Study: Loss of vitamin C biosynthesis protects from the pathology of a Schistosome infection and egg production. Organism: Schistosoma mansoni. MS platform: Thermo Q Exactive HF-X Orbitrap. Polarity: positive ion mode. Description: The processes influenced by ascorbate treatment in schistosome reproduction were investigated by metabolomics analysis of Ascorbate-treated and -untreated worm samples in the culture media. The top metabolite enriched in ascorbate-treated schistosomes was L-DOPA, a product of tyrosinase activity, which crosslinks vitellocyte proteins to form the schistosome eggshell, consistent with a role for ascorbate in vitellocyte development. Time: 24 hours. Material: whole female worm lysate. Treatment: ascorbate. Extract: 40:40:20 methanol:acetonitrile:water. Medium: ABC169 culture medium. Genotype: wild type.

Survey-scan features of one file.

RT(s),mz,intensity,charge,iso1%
656,744.954,1.1e5,-,-
656,172.116,1.0e5,-,-
656,199.038,9.8e4,-,-
656,230.989,9.1e4,-,-
656,857.668,8.7e4,-,-
656,271.182,8.5e4,-,-
656,113.090,6.8e4,-,-
656,429.011,6.2e4,-,-
656,82.065,6.0e4,-,-
656,334.962,5.8e4,-,-
656,209.153,4.9e4,-,-
656,452.320,4.5e4,-,-
658,483.990,4.2e5,-,-
658,316.050,2.4e5,-,-
658,297.006,1.0e5,-,-
658,407.029,8.2e4,-,-
658,365.206,6.9e4,-,-
658,315.066,6.0e4,-,-
658,200.128,5.7e4,-,-
659,215.015,3.5e5,-,-
659,297.056,1.5e5,-,-
659,258.979,8.7e4,-,-
659,923.526,8.4e4,-,-
660,252.971,2.6e5,-,-
660,183.061,1.1e5,-,-
660,274.953,8.2e4,-,-
660,331.006,8.0e4,-,-
660,166.051,7.0e4,-,-
660,128.082,6.0e4,-,-
661,779.425,1.7e5,-,-
661,243.026,1.7e5,-,-
661,256.029,1.3e5,-,-
661,505.960,1.3e5,-,-
661,225.398,8.6e4,-,-
661,403.178,5.9e4,-,-
661,156.041,5.7e4,-,-
662,115.086,1.2e6,-,-
662,70.065,8.0e5,-,-
662,130.086,2.0e5,-,-
662,194.154,1.2e5,-,-
662,127.050,8.2e4,-,-
662,714.473,7.9e4,-,-
662,206.077,7.8e4,-,-
662,356.944,6.6e4,-,-
662,194.081,5.8e4,-,-
662,484.993,5.8e4,-,-
662,212.164,4.4e4,-,-
663,116.094,8.0e4,-,-
663,133.125,7.3e4,-,-
663,211.107,6.1e4,-,-
663,185.092,5.3e4,-,-
663,148.096,5.3e4,-,-
664,714.556,2.0e5,-,-
664,779.517,1.8e5,-,-
664,118.084,1.4e5,-,-
664,109.028,7.3e4,-,-
664,774.154,5.2e4,-,-
666,117.074,3.3e5,-,-
666,857.368,1.0e5,-,-
666,116.047,7.5e4,-,-
666,133.068,6.0e4,-,-
666,331.044,5.7e4,-,-
666,857.166,4.8e4,-,-
667,70.066,1.5e5,-,-
667,779.789,1.5e5,-,-
667,111.074,1.1e5,-,-
667,590.424,6.8e4,-,-
668,298.186,1.8e5,-,-
668,156.080,1.3e5,-,-
668,746.096,1.1e5,-,-
668,857.567,9.6e4,-,-
668,156.040,8.5e4,-,-
668,406.144,5.2e4,-,-
668,173.092,4.0e4,-,-
669,118.089,9.6e4,-,-
669,224.127,9.2e4,-,-
669,239.148,7.0e4,-,-
670,225.015,1.3e5,-,-
670,714.894,1.0e5,-,-
670,923.277,8.3e4,-,-
671,698.252,5.5e4,-,-
671,186.076,5.0e4,-,-
673,714.640,2.1e5,-,-
673,714.723,1.6e5,-,-
673,127.039,1.3e5,-,-
673,269.106,7.3e4,-,-
673,715.059,6.9e4,-,-
673,820.965,6.4e4,-,-
673,257.149,4.8e4,-,-
673,230.149,4.3e4,-,-
674,90.055,2.1e6,-,-
674,779.606,1.9e5,-,-
674,113.090,6.2e4,-,-
674,108.044,4.9e4,-,-
675,384.966,2.3e5,-,-
675,422.921,1.1e5,-,-
675,779.973,6.9e4,-,-
675,156.041,5.2e4,-,-
675,715.142,5.0e4,-,-
676,322.992,7.2e5,1,8
676,362.984,1.8e5,-,-
676,120.102,8.5e4,-,-
676,129.102,6.7e4,-,-
676,193.002,5.9e4,-,-
676,348.069,5.7e4,-,-
676,300.470,4.1e4,-,-
677,341.002,3.4e5,-,-
677,369.248,1.2e5,-,-
677,406.948,9.3e4,-,-
677,477.181,8.8e4,-,-
677,769.242,7.3e4,-,-
677,778.235,5.2e4,-,-
678,400.940,1.7e5,-,-
678,857.467,1.5e5,-,-
678,333.168,7.7e4,-,-
678,213.123,7.0e4,-,-
678,222.054,5.1e4,-,-
678,212.164,5.0e4,-,-
680,714.806,2.6e5,-,-
680,251.166,1.5e5,-,-
680,178.122,9.2e4,-,-
680,270.147,9.1e4,-,-
680,779.332,5.6e4,-,-
681,465.142,5.1e4,-,-
682,228.232,5.8e4,-,-
682,448.116,4.5e4,-,-
683,74.096,1.1e6,-,-
683,212.100,2.0e5,-,-
683,509.194,1.8e5,-,-
683,156.080,1.4e5,-,-
683,360.218,1.3e5,-,-
683,714.890,9.8e4,-,-
683,353.002,8.3e4,-,-
683,769.337,5.2e4,-,-
684,139.050,5.2e4,-,-
684,335.944,4.5e4,-,-
685,487.212,1.4e6,1,20
685,87.055,7.6e4,-,-
685,193.133,6.8e4,-,-
685,87.044,5.7e4,-,-
685,127.050,5.5e4,-,-
686,189.134,2.2e5,-,-
686,212.101,1.4e5,-,-
686,156.080,1.3e5,-,-
686,81.070,6.8e4,-,-
686,206.077,5.4e4,-,-
688,222.054,7.8e4,-,-
688,714.477,6.1e4,-,-
688,82.065,5.4e4,-,-
688,142.948,4.1e4,-,-
689,145.097,6.5e4,-,-
690,161.128,2.1e5,-,-
690,167.048,1.0e5,-,-
690,869.144,9.8e4,-,-
690,207.017,6.7e4,-,-
690,364.098,3.9e4,-,-
691,140.001,1.0e5,-,-
691,546.967,8.2e4,-,-
692,567.960,8.3e4,-,-
692,118.064,8.1e4,-,-
692,857.366,7.1e4,-,-
692,403.180,6.3e4,-,-
692,166.051,5.3e4,-,-
693,586.992,3.2e5,1,36
693,545.978,2.8e5,-,-
693,563.976,2.4e5,1,26
693,152.056,9.2e4,-,-
693,199.039,7.9e4,-,-
693,150.058,6.0e4,-,-
695,545.965,3.0e5,-,-
695,567.947,1.2e5,-,-
695,183.061,8.8e4,-,-
695,202.107,6.5e4,-,-
695,314.146,4.1e4,-,-
696,90.055,1.9e6,-,-
696,325.160,1.9e5,-,-
696,145.133,7.3e4,-,-
697,127.123,7.4e4,-,-
697,167.081,7.1e4,-,-
697,444.029,5.6e4,-,-
697,158.165,5.2e4,-,-
700,464.080,2.4e5,-,-
700,225.398,6.4e4,-,-
700,194.084,3.9e4,-,-
701,87.044,6.3e4,-,-
703,159.076,4.3e4,-,-
703,100.039,4.2e4,-,-
704,112.087,1.7e6,-,-
704,155.081,5.8e4,-,-
705,150.057,5.0e4,-,-
705,420.317,3.9e4,-,-
706,118.065,6.5e4,-,-
707,372.102,8.2e4,-,-
707,640.042,7.7e4,-,-
707,493.176,6.8e4,-,-
707,331.044,5.6e4,-,-
707,156.041,5.5e4,-,-
707,869.083,4.9e4,-,-
708,105.074,7.4e4,-,-
708,111.044,7.3e4,-,-
708,148.039,5.5e4,-,-
708,465.142,5.0e4,-,-
708,228.232,4.7e4,-,-
710,405.008,1.1e5,-,-
710,114.073,9.1e4,-,-
710,154.044,5.3e4,-,-
711,156.081,1.1e5,-,-
711,172.115,8.7e4,-,-
711,769.152,7.1e4,-,-
711,322.992,7.1e4,-,-
711,118.064,6.9e4,-,-
711,186.076,6.7e4,-,-
711,250.038,5.1e4,-,-
711,149.071,5.0e4,-,-
712,221.016,6.1e4,-,-
713,128.953,2.8e5,-,-
713,156.080,1.3e5,-,-
713,374.902,1.1e5,-,-
713,137.065,9.0e4,-,-
713,104.992,8.8e4,-,-
713,335.944,6.9e4,-,-
713,340.949,6.8e4,-,-
713,94.929,6.6e4,-,-
713,212.038,5.8e4,-,-
713,170.096,5.7e4,-,-
713,80.948,5.5e4,-,-
714,160.901,1.0e5,-,-
714,351.936,9.1e4,-,-
714,382.043,7.4e4,-,-
714,128.082,6.3e4,-,-
714,405.199,5.8e4,-,-
714,157.097,5.1e4,-,-
714,322.909,4.2e4,-,-
715,144.927,2.4e5,-,-
715,390.876,9.1e4,-,-
715,193.133,4.8e4,-,-
715,120.080,4.0e4,-,-
717,299.977,7.1e4,-,-
717,143.081,6.9e4,-,-
717,311.944,4.9e4,-,-
717,199.107,4.8e4,-,-
718,76.076,7.6e4,-,-
718,338.883,5.5e4,-,-
718,257.967,5.4e4,-,-
718,109.101,4.6e4,-,-
719,248.058,9.2e4,-,-
720,468.853,7.6e4,-,-
721,465.144,7.8e4,-,-
721,82.052,5.5e4,-,-
722,156.080,1.1e5,-,-
722,178.122,8.3e4,-,-
723,104.107,4.2e5,-,-
723,385.152,1.9e5,-,-
723,404.175,1.4e5,-,-
723,156.073,1.0e5,-,-
723,360.218,9.1e4,-,-
723,158.081,8.8e4,-,-
723,127.050,8.5e4,-,-
723,185.092,6.5e4,-,-
725,363.045,2.0e5,-,-
726,147.116,3.9e5,-,-
726,147.109,3.2e5,-,-
726,147.102,1.6e5,-,-
726,481.015,9.8e4,-,-
726,147.122,7.9e4,-,-
727,102.091,3.0e5,-,-
727,359.163,2.2e5,-,-
727,148.109,1.7e5,-,-
727,149.117,1.1e5,-,-
727,370.294,1.0e5,-,-
727,423.182,9.7e4,-,-
728,191.076,7.1e5,-,-
728,147.109,5.6e5,-,-
728,147.145,3.6e5,-,-
728,169.094,2.7e5,-,-
728,327.079,2.2e5,-,-
728,112.075,1.4e5,-,-
728,147.127,1.2e5,-,-
728,333.168,9.3e4,-,-
729,250.050,5.6e5,-,-
729,247.165,3.2e5,-,-
729,385.027,1.8e5,-,-
729,207.050,1.7e5,-,-
729,121.065,6.2e4,-,-
729,211.107,5.7e4,-,-
730,358.199,8.3e5,1,16
730,129.102,7.2e5,-,-
730,213.094,8.1e4,-,-
730,156.040,7.2e4,-,-
730,698.253,5.4e4,-,-
732,177.102,3.1e5,-,-
732,130.058,1.5e5,-,-
732,194.084,1.4e5,-,-
732,413.163,1.1e5,-,-
732,88.021,9.0e4,-,-
732,157.073,8.2e4,-,-
732,117.102,8.1e4,-,-
733,246.181,3.2e5,-,-
733,212.089,2.2e5,-,-
733,212.151,1.3e5,-,-
733,125.107,1.3e5,-,-
733,89.079,9.1e4,-,-
733,147.098,7.7e4,-,-
734,160.075,2.1e6,1,8
734,147.116,3.7e5,-,-
734,212.101,1.9e5,-,-
734,147.118,1.6e5,-,-
734,212.153,1.2e5,-,-
734,82.065,1.1e5,-,-
734,87.044,6.4e4,-,-
736,266.160,1.5e5,-,-
736,111.091,1.4e5,-,-
736,77.805,5.1e4,-,-
738,230.139,1.3e5,-,-
738,183.061,9.8e4,-,-
738,258.109,9.0e4,-,-
738,465.143,7.9e4,-,-
738,590.424,7.2e4,-,-
740,104.107,8.6e5,-,-
740,239.106,6.3e5,-,-
740,546.398,1.3e5,-,-
740,87.092,1.3e5,-,-
740,167.048,9.8e4,-,-
741,403.179,1.0e5,-,-
741,146.980,5.3e4,-,-
743,127.086,1.3e5,-,-
743,279.093,1.2e5,-,-
743,127.050,1.1e5,-,-
743,256.100,6.8e4,-,-
743,113.090,5.5e4,-,-
744,175.111,1.6e5,-,-
744,430.087,1.5e5,-,-
744,124.039,1.5e5,-,-
744,224.128,1.1e5,-,-
744,136.075,1.0e5,-,-
744,145.133,8.8e4,-,-
744,118.064,8.5e4,-,-
744,127.123,8.0e4,-,-
744,428.035,7.1e4,-,-
744,178.035,5.1e4,-,-
744,331.044,4.5e4,-,-
745,369.121,1.4e5,-,-
748,158.092,6.3e5,-,-
748,221.016,9.0e4,-,-
749,175.099,1.2e5,-,-
749,373.097,9.4e4,-,-
749,178.122,8.0e4,-,-
750,72.081,7.5e4,-,-
750,213.094,7.2e4,-,-
750,211.107,5.7e4,-,-
751,386.206,1.0e6,1,15
751,137.065,1.2e5,-,-
751,300.470,1.1e5,-,-
751,121.065,7.8e4,-,-
751,77.817,5.4e4,-,-
752,83.060,2.5e6,-,-
752,158.092,1.0e6,-,-
752,195.087,1.5e5,-,-
753,175.123,9.6e5,-,-
753,175.075,7.1e5,-,-
753,175.161,6.9e5,-,-
753,114.102,1.0e5,-,-
753,95.085,9.5e4,-,-
753,127.050,7.0e4,-,-
753,448.117,6.9e4,-,-
753,186.076,5.9e4,-,-
755,197.101,1.0e6,-,-
755,175.122,6.7e5,-,-
755,235.056,1.7e5,-,-
755,419.314,1.6e5,-,-
755,199.180,1.4e5,-,-
755,175.138,1.4e5,-,-
755,174.510,9.1e4,-,-
755,137.045,7.9e4,-,-
756,219.082,2.7e5,-,-
756,355.069,1.9e5,-,-
756,213.074,1.8e5,-,-
756,160.901,1.6e5,-,-
756,97.076,1.4e5,-,-
756,391.051,1.2e5,-,-
756,175.731,9.5e4,-,-
756,382.043,9.3e4,-,-
756,509.022,6.9e4,-,-
756,193.001,5.7e4,-,-
756,77.806,4.4e4,-,-
757,171.149,1.4e6,1,9
757,175.123,1.2e6,-,-
757,128.070,8.2e5,1,6
757,255.097,4.6e5,-,-
757,225.396,1.7e5,-,-
757,175.100,1.6e5,-,-
757,98.060,1.6e5,-,-
757,175.129,1.6e5,-,-
757,175.109,1.5e5,-,-
757,88.021,1.0e5,-,-
757,252.143,7.3e4,-,-
757,133.060,7.0e4,-,-
757,331.044,6.3e4,-,-
757,72.081,5.5e4,-,-
757,132.121,5.0e4,-,-
